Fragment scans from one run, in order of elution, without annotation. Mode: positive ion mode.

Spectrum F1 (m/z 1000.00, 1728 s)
53.003:8
55.055:4
57.070:6
58.065:100
59.049:6
59.073:6
60.045:9
62.929:24
64.927:10
70.065:14
74.096:5
84.081:39
87.004:7
88.076:22
89.060:6
91.054:6
98.984:9
103.075:5
113.964:9
121.966:5
278.284:6
660.665:6

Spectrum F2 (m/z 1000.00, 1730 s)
53.003:20
55.055:6
57.070:9
58.065:100
59.049:7
60.045:7
62.929:30
64.927:12
70.065:16
72.044:7
77.999:10
83.085:6
84.081:54
86.096:6
87.004:20
88.076:20
91.054:7
98.984:24
113.964:20
149.023:6
278.284:10
660.665:11

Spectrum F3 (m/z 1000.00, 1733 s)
53.003:24
55.055:8
57.070:10
58.065:100
59.049:9
62.929:34
64.927:13
70.065:20
72.044:7
77.999:12
83.085:8
84.081:52
86.096:7
87.004:19
88.004:8
88.076:23
98.984:24
113.964:21
149.023:8
278.284:12
368.424:10
660.665:12

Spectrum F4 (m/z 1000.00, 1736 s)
53.003:11
55.055:6
57.070:6
58.065:100
59.049:8
59.073:6
60.045:8
62.929:26
64.927:11
70.065:16
72.044:6
77.999:6
84.081:46
87.004:10
88.076:25
91.054:6
98.984:15
103.075:6
113.964:12
278.284:7
368.425:10
660.665:7

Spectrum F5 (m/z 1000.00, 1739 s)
53.003:22
55.055:6
57.070:10
58.065:100
59.049:7
62.929:31
64.927:13
69.070:6
70.065:17
72.044:8
77.999:10
84.081:46
87.004:18
88.076:18
91.054:6
98.984:23
113.964:16
149.023:7
270.279:7
278.284:9
368.425:6
660.666:8

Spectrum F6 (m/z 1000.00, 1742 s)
53.003:24
55.055:7
57.070:13
58.065:100
59.049:9
62.929:32
64.927:13
70.065:16
72.044:8
77.999:11
83.085:8
84.081:44
86.096:7
87.004:19
88.004:7
88.076:21
91.054:7
98.984:27
113.964:18
270.279:9
278.284:11
660.665:11

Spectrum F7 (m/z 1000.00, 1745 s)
53.003:15
55.055:6
57.070:9
58.065:100
59.049:7
59.073:6
60.045:9
62.929:28
64.927:11
70.065:16
72.044:6
77.999:10
83.085:6
84.081:55
86.096:5
87.004:16
88.076:21
98.984:17
113.964:17
121.966:5
278.284:8
660.665:7

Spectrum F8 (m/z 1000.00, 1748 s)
53.003:20
55.055:7
57.070:11
58.065:100
59.049:9
59.073:7
62.929:29
64.927:14
69.070:7
70.065:16
72.044:7
77.999:10
83.085:8
84.081:41
87.004:17
88.076:19
91.054:6
98.984:23
113.964:18
149.023:8
278.284:10
660.665:12

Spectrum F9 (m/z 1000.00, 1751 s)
53.003:22
55.055:10
57.070:11
58.065:100
59.049:10
62.929:30
64.927:14
69.070:8
70.065:18
77.999:11
81.070:8
83.085:9
84.081:41
87.004:18
88.076:22
91.054:8
95.085:7
98.984:24
103.075:8
113.964:19
278.284:12
660.665:12

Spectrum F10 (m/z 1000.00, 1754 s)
53.003:14
55.055:8
57.070:9
58.065:100
59.049:7
59.073:5
60.045:6
62.929:27
64.927:10
70.065:14
72.044:6
77.999:9
81.070:6
84.081:45
87.004:16
88.004:6
88.076:21
98.984:17
113.964:16
149.023:5
278.284:9
660.665:8

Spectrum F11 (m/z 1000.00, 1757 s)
53.003:22
55.055:9
57.070:10
58.065:100
59.049:11
59.073:7
62.929:34
64.927:15
69.070:7
70.065:18
72.044:9
77.999:9
81.070:7
83.085:8
84.081:42
87.004:16
88.076:23
98.984:24
113.963:19
149.023:7
278.283:12
660.664:13

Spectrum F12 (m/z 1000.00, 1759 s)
53.003:19
55.055:7
57.070:10
58.065:100
59.049:9
60.045:6
62.929:31
64.927:13
70.065:18
72.044:7
77.999:8
83.085:7
84.081:41
87.004:14
88.076:20
91.054:7
98.984:22
103.075:7
113.964:16
149.023:8
278.284:12
660.665:12

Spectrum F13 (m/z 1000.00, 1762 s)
53.003:16
55.055:7
57.070:10
58.065:100
59.049:8
60.045:8
62.929:31
64.927:14
70.065:17
72.044:7
77.999:7
84.081:43
87.004:16
88.076:22
91.054:7
98.984:18
103.075:7
113.964:17
149.023:6
278.284:10
660.665:13
661.669:6

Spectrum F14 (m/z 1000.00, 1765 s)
53.003:18
55.055:7
57.070:10
58.065:100
59.049:10
59.073:7
62.929:33
64.927:15
70.065:17
72.044:7
77.999:9
83.085:7
84.081:40
87.004:17
88.076:22
91.054:7
98.984:22
103.075:7
113.964:16
149.023:7
278.284:12
660.665:14

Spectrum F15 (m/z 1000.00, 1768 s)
53.003:15
55.055:7
57.070:9
58.065:100
59.049:8
60.045:6
62.929:33
64.927:14
70.065:14
72.044:6
77.999:9
83.085:8
84.081:40
87.004:13
88.004:5
88.076:18
91.054:7
98.984:15
113.964:14
264.268:5
278.284:12
660.665:11

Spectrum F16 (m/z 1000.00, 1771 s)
53.003:16
55.055:6
57.070:8
58.065:100
59.049:8
59.073:6
60.045:7
62.929:28
64.927:11
70.065:14
72.044:6
77.999:6
83.085:6
84.081:37
87.004:14
88.076:21
91.054:6
98.984:17
113.964:13
278.284:12
660.665:12
661.668:5

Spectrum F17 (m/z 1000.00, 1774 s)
53.003:18
55.055:7
57.070:10
58.065:100
59.049:10
60.045:6
62.929:30
64.927:13
70.065:16
71.086:6
72.044:6
77.999:7
83.085:6
84.081:37
87.004:12
88.076:22
91.054:6
98.984:18
103.075:6
113.964:13
278.284:13
660.665:12

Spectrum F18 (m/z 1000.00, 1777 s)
53.003:19
57.070:10
58.065:100
59.049:9
59.073:7
62.929:30
64.927:14
70.065:15
72.044:7
77.999:7
83.085:7
84.081:35
87.004:16
88.076:22
91.054:7
98.984:19
103.075:7
113.964:13
149.023:6
278.284:14
660.665:13
661.668:6

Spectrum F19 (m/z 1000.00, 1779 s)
53.003:13
55.055:6
57.070:8
58.065:100
59.049:6
59.073:5
60.045:6
62.929:27
64.927:12
70.065:13
72.044:6
77.999:7
83.085:6
84.081:35
87.004:14
88.076:17
98.984:14
103.075:6
113.964:14
264.268:5
278.284:10
660.665:10

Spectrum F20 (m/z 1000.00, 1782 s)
53.003:17
55.055:6
57.070:10
58.065:100
59.049:9
60.045:7
62.929:30
64.927:12
70.065:13
77.999:7
83.085:6
84.081:32
87.004:13
88.076:19
98.984:18
113.964:13
264.268:7
278.284:15
284.294:9
660.665:15
661.669:6
700.657:7

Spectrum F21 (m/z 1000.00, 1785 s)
53.003:15
55.055:6
57.070:11
58.065:100
59.049:8
59.073:6
62.929:31
64.927:13
70.065:13
77.999:6
83.085:7
84.081:27
87.004:14
88.076:18
98.984:17
113.964:12
264.268:8
278.284:13
284.294:10
292.299:6
660.664:13
700.657:7

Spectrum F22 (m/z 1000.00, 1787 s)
53.003:5
57.070:6
58.065:100
59.049:4
59.073:7
60.045:5
62.929:23
64.927:9
70.065:10
74.096:7
83.085:4
84.081:20
87.004:4
88.076:17
98.984:6
103.075:4
113.964:4
121.966:4
264.268:4
278.284:7
284.294:5
660.665:7

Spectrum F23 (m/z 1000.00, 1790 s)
53.003:16
57.070:19
58.065:100
59.049:8
62.929:29
64.927:13
69.070:10
70.065:13
71.086:12
81.070:7
83.086:12
84.081:29
85.101:8
87.004:12
88.076:17
95.085:8
97.101:7
98.984:16
113.964:11
278.284:12
284.294:7
660.665:12

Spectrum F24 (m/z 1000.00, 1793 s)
53.003:17
57.070:29
58.065:100
59.049:8
62.929:31
64.927:13
69.070:15
70.065:12
71.086:23
81.070:10
83.086:18
84.081:26
85.101:14
87.004:12
88.076:19
95.085:11
97.101:11
98.984:16
113.964:12
278.284:13
296.294:10
660.665:12

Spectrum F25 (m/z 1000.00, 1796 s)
53.003:6
55.055:5
57.070:21
58.065:100
59.049:5
59.073:6
62.929:24
64.927:11
69.070:9
70.065:8
71.086:18
74.096:7
81.070:7
83.085:14
84.081:18
85.101:12
88.076:16
95.085:6
97.101:9
278.284:7
296.294:12
660.665:6

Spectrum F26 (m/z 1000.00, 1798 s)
53.003:17
57.070:48
58.066:100
62.929:33
69.070:25
70.065:12
71.086:41
81.070:20
83.086:32
84.081:23
85.101:30
88.076:15
95.086:18
97.101:25
98.984:14
109.101:14
121.101:12
135.117:16
149.132:15
278.284:13
296.295:40
660.665:12

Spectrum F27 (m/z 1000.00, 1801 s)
53.003:14
55.055:11
57.070:41
58.066:100
62.929:29
64.927:12
69.070:22
71.086:37
81.070:14
83.086:27
84.081:24
85.101:25
87.004:11
88.076:14
95.086:18
97.101:21
98.984:12
109.101:11
135.117:12
278.284:12
296.295:49
660.666:11

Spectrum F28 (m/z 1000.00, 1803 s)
53.003:16
57.070:33
58.065:100
62.929:30
64.927:13
69.070:17
70.065:11
71.086:29
81.070:14
83.086:23
84.081:22
85.101:18
87.004:11
88.076:18
95.086:15
97.101:17
98.984:13
121.101:10
135.117:11
278.284:14
296.294:47
660.665:16

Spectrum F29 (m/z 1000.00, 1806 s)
53.003:13
57.070:16
58.065:100
59.049:7
62.929:29
64.927:13
69.070:8
70.065:12
71.086:14
83.085:11
84.081:24
85.101:8
87.004:10
88.076:16
95.085:8
98.984:12
113.964:10
264.268:6
278.284:13
296.294:24
660.665:12
661.669:6

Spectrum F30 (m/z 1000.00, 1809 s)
53.003:13
55.055:6
57.070:14
58.065:100
59.049:8
62.929:32
64.927:14
69.070:7
70.065:12
71.086:10
83.086:8
84.081:22
87.004:11
88.076:19
98.984:13
113.964:8
264.268:8
278.284:18
292.299:6
296.294:14
660.665:17
661.668:8

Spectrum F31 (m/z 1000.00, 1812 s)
53.003:14
55.055:7
57.070:11
58.065:100
59.049:8
59.073:7
62.929:33
64.927:13
70.065:13
83.085:7
84.081:22
87.004:12
88.076:19
98.984:13
113.964:9
136.021:7
264.268:9
278.284:17
292.299:9
296.294:8
660.664:18
661.668:9

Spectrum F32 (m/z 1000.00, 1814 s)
53.003:12
55.055:7
57.070:9
58.065:100
59.049:8
59.073:7
62.929:31
64.927:14
70.065:13
74.096:7
77.999:6
83.085:6
84.081:23
87.004:8
88.076:20
98.984:11
113.963:9
264.268:8
278.284:19
292.299:8
660.665:18
661.668:9

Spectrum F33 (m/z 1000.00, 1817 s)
53.003:12
57.070:9
58.065:100
59.049:9
59.073:7
62.929:32
64.927:13
70.065:13
71.086:6
74.096:7
84.081:21
87.004:9
88.076:20
98.984:11
113.963:9
136.021:6
264.268:8
278.284:19
292.299:8
522.596:6
660.664:17
661.668:8

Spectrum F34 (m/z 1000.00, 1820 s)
53.003:11
55.055:6
57.070:9
58.065:100
59.049:6
60.045:6
62.929:31
64.927:13
70.065:11
72.044:6
74.096:7
84.081:19
87.004:8
88.076:19
98.984:10
113.964:8
264.268:7
278.284:17
292.299:8
522.597:6
660.665:18
661.669:8

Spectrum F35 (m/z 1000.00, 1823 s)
53.003:9
57.070:6
58.065:100
59.049:7
59.073:5
60.045:5
62.929:29
64.927:12
70.065:11
74.096:7
84.081:19
87.004:7
88.076:17
98.984:9
113.963:7
121.966:5
136.021:5
264.268:7
278.284:14
292.299:6
660.665:14
661.669:7

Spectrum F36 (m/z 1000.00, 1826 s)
53.003:12
55.055:6
57.070:6
58.065:100
59.049:6
59.073:6
60.045:5
62.929:32
64.927:12
70.065:10
74.096:7
84.081:19
87.004:8
88.076:18
98.984:8
103.075:6
113.964:7
264.268:9
278.284:16
292.299:7
660.666:13
661.669:6

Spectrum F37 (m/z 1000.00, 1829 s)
53.003:12
55.055:5
57.070:8
58.065:100
59.049:7
59.073:6
62.929:29
64.927:12
70.065:11
74.096:8
84.081:16
87.004:6
88.076:18
98.984:10
103.075:6
113.964:8
136.021:6
264.268:8
278.284:18
292.299:7
660.665:17
661.668:9

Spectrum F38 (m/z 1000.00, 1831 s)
53.003:9
57.070:7
58.065:100
59.049:7
59.073:6
62.929:26
64.927:12
70.065:10
74.096:6
83.085:5
84.081:18
87.004:6
88.076:18
98.984:8
113.964:6
121.966:5
136.021:5
264.268:8
278.284:18
292.299:7
660.664:16
661.668:7

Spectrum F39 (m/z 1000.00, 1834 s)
53.003:10
55.055:6
57.070:8
58.065:100
59.049:7
59.073:7
60.045:6
62.929:31
64.927:14
70.065:11
74.096:7
83.085:6
84.081:16
87.004:6
88.076:17
98.984:8
136.021:6
264.268:9
278.284:18
292.299:7
660.664:18
661.668:8

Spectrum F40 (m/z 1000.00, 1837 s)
53.003:10
57.070:7
58.065:100
59.049:6
59.073:6
62.929:28
64.927:13
69.070:6
70.065:9
74.096:9
83.085:7
84.081:16
87.004:7
88.076:16
98.984:9
264.268:8
278.284:16
292.299:8
355.070:7
371.101:7
660.665:14
661.669:6

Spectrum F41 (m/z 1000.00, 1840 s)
53.003:9
57.070:8
58.065:100
59.049:8
60.045:6
62.929:30
64.927:13
70.065:11
74.096:9
83.085:8
84.081:16
88.076:18
98.984:7
136.021:6
223.063:7
264.268:9
278.284:17
292.299:8
355.069:14
371.101:15
660.665:15
661.668:9

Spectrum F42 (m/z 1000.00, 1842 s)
53.003:8
57.070:7
58.065:100
59.049:6
59.073:6
62.929:30
64.927:13
70.065:9
74.096:6
83.085:6
84.081:13
88.076:16
98.984:7
223.063:6
264.268:8
278.284:16
284.294:7
292.299:6
355.070:11
371.101:11
660.665:13
661.669:7

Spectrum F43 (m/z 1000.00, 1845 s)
53.003:9
57.070:8
58.065:100
59.049:6
59.073:6
62.929:30
64.927:13
70.065:9
74.096:8
83.085:7
84.081:14
88.076:18
98.984:7
264.268:10
278.284:19
284.294:18
292.299:8
312.325:9
355.069:8
371.101:8
660.665:20
661.668:8

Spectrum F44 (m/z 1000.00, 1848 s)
53.003:6
57.070:7
58.065:100
59.049:6
59.073:7
60.045:5
62.929:28
64.927:13
70.065:9
74.096:6
84.081:15
88.076:22
98.984:7
121.966:6
264.268:9
278.284:15
284.294:46
285.297:7
292.299:6
312.325:9
660.664:14
661.668:7

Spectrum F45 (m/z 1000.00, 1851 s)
53.003:8
57.070:7
58.065:100
59.049:5
59.073:6
62.929:29
64.927:13
70.065:10
74.096:7
83.085:5
84.081:13
88.076:21
98.984:6
136.021:6
264.268:9
278.283:17
284.294:89
285.297:13
292.299:7
312.325:7
660.664:14
661.668:7

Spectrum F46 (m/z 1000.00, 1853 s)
53.003:7
57.070:8
58.065:80
59.049:6
59.073:6
62.929:26
64.927:11
70.065:8
74.096:7
84.081:12
88.076:20
91.054:5
98.984:6
103.075:4
136.021:4
264.268:8
278.284:15
284.294:100
285.298:15
292.299:5
660.665:14
661.669:6

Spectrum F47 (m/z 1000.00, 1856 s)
57.070:5
58.065:100
59.049:5
59.073:6
60.045:5
62.929:26
64.927:11
70.065:9
74.096:8
84.081:13
88.076:21
91.054:4
103.075:4
121.966:6
136.021:4
264.268:6
278.284:9
284.294:73
285.298:11
292.299:4
660.665:11
661.668:5

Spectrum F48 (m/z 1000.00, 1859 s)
53.003:7
57.070:8
58.065:100
59.049:7
59.073:7
62.929:31
64.927:14
70.065:10
74.096:8
83.085:5
84.081:12
88.076:21
98.984:6
121.966:6
136.021:6
264.268:10
278.284:16
284.294:83
285.298:12
292.299:7
660.665:17
661.668:8

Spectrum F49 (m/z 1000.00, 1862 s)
53.003:7
57.070:7
58.065:100
59.049:6
59.073:7
60.045:5
62.929:30
64.927:13
70.065:10
74.096:8
84.081:11
88.076:20
98.984:6
121.966:5
136.021:6
264.268:10
278.284:19
284.295:45
285.298:6
292.299:7
660.665:16
661.668:7

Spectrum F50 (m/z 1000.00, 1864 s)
55.055:3
57.070:3
58.065:100
59.049:4
59.073:7
60.045:4
62.929:24
64.927:10
70.065:7
74.096:7
84.081:8
88.076:15
91.054:3
103.075:3
121.966:5
136.021:3
264.268:5
278.284:8
284.294:7
292.299:3
660.665:7
661.669:4

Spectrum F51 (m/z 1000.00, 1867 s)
53.003:7
55.055:5
57.070:6
58.065:100
59.049:6
59.073:7
60.045:5
62.929:32
64.927:12
70.065:8
74.096:8
84.081:12
88.076:16
103.075:5
121.966:5
136.021:6
264.268:9
278.284:16
284.294:6
292.299:7
660.665:15
661.669:7

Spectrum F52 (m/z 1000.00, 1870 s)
53.003:7
57.070:5
58.065:100
59.049:7
59.073:7
62.929:31
64.927:14
70.065:9
74.096:9
83.085:5
84.081:11
88.076:17
98.984:6
103.075:5
121.966:5
136.021:6
264.268:10
278.284:18
292.299:7
660.665:16
661.668:8
700.657:5

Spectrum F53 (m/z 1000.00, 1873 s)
55.055:2
58.065:100
59.049:4
59.069:2
59.073:7
60.045:3
62.929:25
64.927:10
70.065:7
74.096:9
84.081:8
88.076:14
91.054:3
103.075:4
121.966:5
136.021:3
219.174:2
264.268:4
278.284:8
292.299:3
660.665:6
661.668:3

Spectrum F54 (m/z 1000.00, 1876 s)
53.003:7
57.070:5
58.065:100
59.049:6
59.073:7
62.929:31
64.927:13
70.065:9
72.044:5
74.096:9
83.085:5
84.081:11
88.076:15
98.984:5
103.075:6
121.966:6
136.021:5
264.268:9
278.284:16
292.299:7
660.665:14
661.668:8

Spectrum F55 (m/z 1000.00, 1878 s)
53.003:7
55.055:5
57.070:6
58.065:100
59.049:7
59.073:7
62.929:31
64.927:14
70.065:10
74.096:9
84.081:11
88.076:18
91.054:4
98.984:5
103.075:5
121.966:6
136.021:6
264.268:9
278.284:17
292.299:6
660.665:17
661.668:8

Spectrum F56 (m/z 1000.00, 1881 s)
55.055:2
57.070:3
58.065:100
59.049:5
59.073:7
60.045:3
62.929:27
64.927:12
70.065:6
74.096:10
84.081:6
88.076:13
89.060:3
91.054:4
103.075:4
121.966:5
136.021:3
264.268:5
278.284:8
292.299:3
660.665:7
661.668:3

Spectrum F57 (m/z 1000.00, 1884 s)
53.003:7
57.070:5
58.065:100
59.049:7
59.073:7
60.045:5
62.929:31
64.927:14
70.065:9
74.096:9
84.081:11
88.076:17
91.054:5
98.984:5
103.075:5
121.966:6
136.021:6
264.268:9
278.284:18
292.299:6
660.665:15
661.669:8

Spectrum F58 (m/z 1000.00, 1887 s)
53.003:5
55.055:4
57.070:5
58.065:100
59.049:7
59.073:8
62.929:32
64.927:15
70.065:7
72.044:4
74.096:10
84.081:9
88.076:17
103.075:5
121.966:6
136.021:5
264.268:9
278.284:16
292.299:7
660.665:14
661.668:7
700.657:4

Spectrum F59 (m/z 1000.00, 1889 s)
53.003:5
57.070:4
58.065:100
59.049:7
59.073:7
62.929:30
64.927:13
70.065:7
74.097:11
84.081:8
88.076:16
89.060:4
91.054:4
98.984:4
103.075:5
121.966:6
136.021:5
264.268:8
278.284:13
292.300:5
660.665:11
661.669:6

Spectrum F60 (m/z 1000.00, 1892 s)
53.003:5
57.070:4
58.065:100
59.049:7
59.073:7
60.045:4
62.929:31
64.927:13
70.065:9
74.096:11
84.081:9
88.076:16
91.054:4
103.075:5
121.966:7
136.021:6
264.268:9
278.284:16
292.299:5
660.664:14
661.668:7
700.656:4

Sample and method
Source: Actinokineospora sp. EG49
Instrument: Q Exactive
Method: Q Exactive
Strain: EG49
Title: Actinokineospora EG49 elicitation
